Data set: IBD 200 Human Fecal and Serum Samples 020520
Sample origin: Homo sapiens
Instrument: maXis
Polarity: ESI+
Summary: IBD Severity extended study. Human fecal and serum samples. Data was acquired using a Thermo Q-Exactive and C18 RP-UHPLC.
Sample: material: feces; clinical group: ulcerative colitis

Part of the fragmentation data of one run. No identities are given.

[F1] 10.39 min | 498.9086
above 50% of base peak | 226.9497
20-50% | 90.9759,123.0404,158.9621
5-20% | 121.0610,137.0573,193.0821,195.1005,197.0824,209.0745,223.0970,227.9491,235.1294,237.0727,237.1084,238.1152,251.1304,252.8716,253.1013,279.1226,281.1341,311.1528,367.1671,369.1873,423.1941,497.2328
below 5% | 181.0808,182.0857,211.0942,249.1099,265.1385,294.9504,307.1493,309.1265,360.3277,497.3796

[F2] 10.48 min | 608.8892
above 50% of base peak | 200.9519,336.9285
5-20% | 123.0413,163.0714,195.0975,216.9198,226.9479,268.9383,271.1162,295.1475,307.1144,309.1342,309.1664,323.1528,325.1456,335.1518,335.1836,338.9474,351.1387,351.1786,404.9096,408.8419,421.2203,605.3943,605.4296,606.2866,606.3694,607.2914,607.3787

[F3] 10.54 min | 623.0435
above 50% of base peak | 540.0045
20-50% | 123.0397,216.9218,237.1096,477.9873
5-20% | 90.9747,123.0784,158.9618,184.8871,195.0998,197.0780,200.9534,209.0761,218.9227,223.0955,226.9473,267.1195,279.1512,293.1336,307.1480,329.9593,331.9526,333.2022,335.1738,351.1830,352.9011,393.9698,413.9741,417.2995,455.9917,457.9776,475.9930,478.9955,558.0142,621.3302,621.4145

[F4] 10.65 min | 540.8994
above 50% of base peak | 200.9519
5-20% | 81.0299,123.0409,139.0706,158.9649,179.0633,181.0805,193.0843,197.0740,201.9511,205.0445,209.0746,211.0984,216.9279,218.9167,237.1080,253.1414,255.1180,291.1506,293.1652,295.1488,307.1523,325.1149,336.9269,411.1987,538.2667,539.2792
below 5% | 169.0463,191.0706,249.1047,251.1303,267.1182,335.1774,339.1495,475.2052

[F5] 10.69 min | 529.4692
above 50% of base peak | 90.9753,158.9610,200.9523,226.9483,527.4308
20-50% | 123.0396,132.9878,137.0570,179.0650,184.8892,209.0760,211.0972,221.0792,265.1020,339.1429

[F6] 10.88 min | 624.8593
above 50% of base peak | 622.0287
5-20% | 216.9215,226.9511,477.9870,540.0070,623.0301
below 5% | 90.9755,158.9613,200.9505,558.0014

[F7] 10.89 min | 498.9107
above 50% of base peak | 226.9497
20-50% | 158.9628
5-20% | 90.9755,123.0384,181.0854,193.0846,195.0997,197.0757,209.0744,227.9551,237.1084,367.1751,497.2443
below 5% | 137.0534,159.9651,177.0848,179.0653,184.8922,235.1298,251.0858,253.1008,295.1490,309.1540,323.1501,325.1606,365.1934,369.1886

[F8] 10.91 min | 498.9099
above 50% of base peak | 158.9626,226.9499
20-50% | 90.9755
5-20% | 123.0405,137.0561,179.0675,195.0986,197.0746,253.1049,265.1015,271.1121,311.1440,362.9193,367.1715,497.2428
below 5% | 83.0594,139.0721,159.9666,165.0885,194.0836,221.1137,223.1008,227.9568,228.9576,237.1067,251.1236,252.8701,294.9410,295.1558,309.1317,309.1593,369.1866,425.2079,496.3295,497.3402

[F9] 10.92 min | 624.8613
above 50% of base peak | 622.0293
5-20% | 216.9200,226.9486,540.0050,623.0287
below 5% | 477.9902,558.0188

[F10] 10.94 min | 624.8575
above 50% of base peak | 622.0276
5-20% | 226.9500,540.0062,558.0117,623.0309
below 5% | 123.0399,200.9521,475.9897,477.9883

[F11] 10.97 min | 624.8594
above 50% of base peak | 622.0284
20-50% | 623.0287
5-20% | 200.9513,216.9213,226.9498,540.0048
below 5% | 123.0389,158.9638,218.9210,237.1084,393.9733,558.0141,621.9614

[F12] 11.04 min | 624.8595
above 50% of base peak | 622.0295
20-50% | 623.0338
5-20% | 216.9224,226.9502,540.0043
below 5% | 90.9759,200.9532,475.9967,477.9859

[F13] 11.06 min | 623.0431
above 50% of base peak | 158.9636,226.9488,540.0069
20-50% | 200.9537,216.9228,295.1505,323.1454,477.9862,558.0139
5-20% | 80.9475,90.9767,123.0425,124.0441,137.0537,151.0697,166.0624,179.1017,186.9617,191.0283,207.0972,237.1105,268.9881,280.8938,283.1132,295.1065,335.1795,337.1306,413.9760,415.9724,457.9844,475.9922,540.9967,553.4535,619.4131,619.4945,620.4324

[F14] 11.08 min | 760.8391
above 50% of base peak | 226.9492
20-50% | 216.9207,352.8951
5-20% | 158.9645,181.0855,193.0779,200.9488,205.0442,218.9186,237.1172,251.1194,253.1460,284.9105,307.1573,313.1230,321.1635,323.1506,336.9342,353.9096,354.9021,362.9298,420.8799,424.1723,435.1229,757.3882,757.6525
below 5% | 137.0554,210.0804,235.1324,272.9456,298.9824,421.8916,447.1678

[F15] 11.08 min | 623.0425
above 50% of base peak | 226.9499,540.0033
20-50% | 200.9525,216.9203,237.1055,477.9851,558.0104
5-20% | 80.9460,90.9793,123.0391,137.0548,158.9608,179.0674,179.1073,181.0822,197.0831,218.9198,238.1118,238.9265,249.1120,287.9451,305.1668,321.1287,323.1418,339.1346,351.9554,352.9062,393.9695,415.9756,455.9905,475.9905,553.4635,559.0168,620.4418,621.3483,621.4202

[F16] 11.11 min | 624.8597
above 50% of base peak | 622.0287
5-20% | 216.9222,226.9492,540.0079,623.0307
below 5% | 158.9612,237.1087,558.0184

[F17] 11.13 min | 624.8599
above 50% of base peak | 622.0288
5-20% | 158.9645,216.9215,226.9482,237.1088,475.9886,540.0039,623.0314
below 5% | 90.9777,123.0411,200.9499,209.0768,477.9760

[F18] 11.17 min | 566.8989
above 50% of base peak | 226.9503
20-50% | 90.9759,158.9615
5-20% | 123.0384,137.0537,162.9978,197.0754,209.0748,211.0894,235.1302,237.1061,253.0996,267.1187,282.2797,291.1358,295.1547,310.3056,311.3016,312.1516,319.1876,345.1612
below 5% | 153.0518,163.0693,208.1039,277.0799,279.1207,287.0815,293.1288,311.1477,312.3298,323.1399,325.1579,349.1645,394.2314

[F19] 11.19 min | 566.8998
above 50% of base peak | 226.9500
20-50% | 90.9764,158.9620
5-20% | 123.0405,163.0696,209.0779,235.1299,237.1123,282.2787,283.2872,284.2990,310.3070,311.2969,337.1676,362.9204
below 5% | 123.0785,125.0173,137.0542,155.0692,155.1022,165.0508,191.1047,194.0924,197.0779,221.1135,225.0736,265.1362,271.1252,279.1205,291.1220,293.1471,294.9389,295.1158,295.1478,309.1266,317.1678

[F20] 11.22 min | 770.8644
above 50% of base peak | 226.9494
20-50% | 200.9498,294.9406,362.9229
5-20% | 123.0398,137.0586,158.9605,181.0820,203.0398,225.0699,237.1120,284.9926,297.0749,298.9709,327.1400,333.0927,336.9221,363.9281,367.1752,420.8846,430.9164,433.1994,656.3281,767.3637

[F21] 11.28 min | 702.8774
above 50% of base peak | 226.9498
20-50% | 362.9219,671.3789
5-20% | 90.9746,158.9649,195.0972,197.0775,200.9514,227.9513,251.1225,253.1053,294.9338,381.1833,430.9120,699.5863
below 5% | 123.0418,125.0144,162.9938,179.0657,189.0489,209.0800,211.0956,216.9237,221.1116,227.0872,283.1176,295.1509,309.1406,348.2802,361.1266,431.3500,569.2999,645.3785,672.3925,685.3922,700.6232

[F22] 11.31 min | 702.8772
above 50% of base peak | 226.9496
20-50% | 671.3851
5-20% | 158.9626,179.0679,200.9504,294.9370,362.9276,430.9052,672.3842
below 5% | 103.0118,123.0446,164.0777,179.1029,195.0974,219.1328,221.1130,225.1075,228.9581,235.1279,251.1226,282.9794,311.0968,336.9200,430.8354,483.2206,484.2274,559.4487,603.4927,640.4944,644.5641,645.3688,646.3752,685.3813,699.5602,700.6028

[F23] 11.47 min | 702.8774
above 50% of base peak | 226.9499
20-50% | 362.9261
5-20% | 123.0416,158.9624,200.9525,227.9579,430.9132
below 5% | 137.0563,216.9250,294.9327,671.3841,699.5776,699.6293

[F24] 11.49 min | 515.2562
above 50% of base peak | 90.9758,123.0407,175.0338,226.9498
20-50% | 83.0592,121.0620,137.0562,158.9630,181.0838,193.0821,195.0976,197.0762,237.1069,256.2630,283.2655,512.5055,513.5024
5-20% | 107.9656,125.0185,179.0662,184.8895,209.0815,216.9209,223.0929,235.1283,251.1218,267.1194,271.1144,295.1108,295.1510,311.1453,315.1927,325.1666,379.1675,513.2322,513.2663

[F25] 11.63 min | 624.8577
above 50% of base peak | 622.0278
5-20% | 158.9628,216.9223,226.9498,237.1079,477.9916,540.0058,623.0283
below 5% | 90.9741,123.0403,475.9902,558.0084

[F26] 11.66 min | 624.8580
above 50% of base peak | 622.0283
5-20% | 158.9635,216.9207,226.9490,540.0005,623.0318
below 5% | 90.9764,200.9531

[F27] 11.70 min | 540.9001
above 50% of base peak | 200.9510
5-20% | 90.9733,103.0129,121.0594,123.0407,158.9619,178.0923,179.0706,195.1007,209.0765,237.1044,251.1235,256.2618,261.1104,265.0992,267.1169,284.2922,311.1505,311.3058,312.2911
below 5% | 250.1072,279.1208

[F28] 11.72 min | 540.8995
above 50% of base peak | 200.9504
20-50% | 123.0399
5-20% | 64.9771,80.9480,90.9754,121.0599,132.9875,140.0801,158.9615,175.0324,179.0664,181.0835,182.0849,191.0262,193.0834,195.1015,209.0756,223.0949,226.9491,249.1051,249.1427,256.2575,263.0820,277.1094,279.1957,281.0994,281.1391,295.1532,309.1721,311.2959,323.1442,539.2899

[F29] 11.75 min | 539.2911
above 50% of base peak | 200.9499
5-20% | 64.9766,80.9471,90.9759,123.0406,132.9835,137.0576,158.9594,161.0150,177.0849,179.0680,180.0750,193.0798,197.0798,203.0258,209.0832,226.9480,235.1339,237.1069,239.0868,251.0858,251.1241,253.1423,256.2614,267.1183,278.1457,279.1193,283.2612,294.1432,307.1649,311.1414,317.1685,349.1642,537.1533,537.2514

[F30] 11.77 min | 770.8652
above 50% of base peak | 226.9497
20-50% | 362.9271,430.9103
5-20% | 123.0409,137.0556,158.9636,193.0845,200.9508,203.0264,211.0932,216.9198,237.1037,294.9362,295.1503,296.9963,309.1302,329.1889,362.8928,366.9619,437.1867,498.9023,499.1244,566.9055,767.7195,768.7314
below 5% | 153.0482,251.1223,267.1201,269.1348,283.1145,325.1636,336.9255,363.9320,404.9145,423.1991,767.3641

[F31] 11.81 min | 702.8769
above 50% of base peak | 226.9500
5-20% | 123.0385,158.9621,216.9224,237.1047,362.9238,430.9165
below 5% | 165.0535,193.0839,200.9489,209.0790,294.1891,294.9343,319.2198

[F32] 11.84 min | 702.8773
above 50% of base peak | 226.9499
20-50% | 362.9267
5-20% | 90.9765,158.9639,200.9499,216.9219,294.9354,430.9122
below 5% | 193.0819,227.9548,283.1120,295.1150,498.8865,699.6275,700.6295,701.3617

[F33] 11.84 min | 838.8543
above 50% of base peak | 226.9494,362.9250,430.9132
5-20% | 158.9611,179.0651,200.9547,237.1071,267.1125,293.1677,294.9386,307.1627,326.9065,336.9225,351.1729,363.2484,363.9240,385.1812,391.2018,493.2406,497.2906,498.9010,511.2475,634.8710,711.3450
below 5% | 193.0861,295.1526,367.1246,420.8911

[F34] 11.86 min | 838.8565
above 50% of base peak | 226.9495,362.9249,430.9128
5-20% | 123.0400,158.9621,177.0876,216.9202,223.0921,275.0885,279.1164,279.1572,293.1293,294.9394,295.1514,298.9711,319.0716,336.9300,352.8891,357.1657,363.9515,404.9154,441.2246,498.8980,566.8867
below 5% | 202.9595,439.1663,565.2878,634.8894,836.3934

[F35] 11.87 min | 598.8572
above 50% of base peak | 200.9495,226.9498
20-50% | 336.9240,394.8812,597.2921,597.3268
5-20% | 83.0618,95.0455,117.0672,123.0398,157.0191,158.9607,165.0461,181.0825,190.9240,192.9187,197.1197,216.9210,218.9238,221.1169,227.9516,231.0581,237.1128,251.0924,257.0351,269.1303,283.1564,311.1463,326.8957,328.8944,349.2103,362.9253,363.9234,404.9105,522.2736,595.3058

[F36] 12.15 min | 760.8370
above 50% of base peak | 226.9500
20-50% | 200.9502,216.9208
5-20% | 101.0603,123.0403,132.9846,137.0571,158.9673,181.0809,195.0974,209.0766,218.9206,237.1438,251.1221,253.1032,279.1184,294.9354,297.1367,336.9243,352.8933,354.8862,362.9261,420.8852,422.8821,430.9174,471.0218,556.8631,757.6802
below 5% | 103.0107,197.0764,231.0590,309.1276,326.8991,545.5562,757.6248,758.6141

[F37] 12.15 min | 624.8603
above 50% of base peak | 622.0267
5-20% | 216.9205,226.9522,540.0067,623.0312
below 5% | 90.9751,123.0391,158.9629,200.9490,477.9883,558.0143

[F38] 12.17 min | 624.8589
above 50% of base peak | 622.0275
5-20% | 158.9625,216.9231,226.9509,540.0043,623.0243
below 5% | 90.9738,200.9512,221.1178,237.1097,455.9869,558.0203

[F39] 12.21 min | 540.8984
above 50% of base peak | 200.9519
5-20% | 64.9754,83.0571,123.0404,132.9857,158.9645,195.1011,209.0762,226.9521,235.1325,251.1250,256.2656,267.1208,268.1225,309.1281,336.9243,396.1664
below 5% | 82.9431,90.9747,135.0747,137.0540,139.0361,163.0716,177.0873,223.0885,238.1090,277.1429,279.1648,284.2935,291.1493,475.1861,539.2667,539.3160

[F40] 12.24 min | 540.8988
above 50% of base peak | 200.9509
20-50% | 123.0392
5-20% | 90.9745,121.0610,132.9821,138.0610,164.0798,179.0673,179.1009,181.0820,203.0267,209.0771,226.9477,237.1074,239.0907,253.1057,253.1396,256.2603,277.1405,284.2943,311.2916,539.2593
below 5% | 158.9629,177.0854,193.0807,202.0200,205.0412,223.0952,235.1283,257.2648,282.2732,295.1534,336.9221,337.1652,339.1324,393.2259
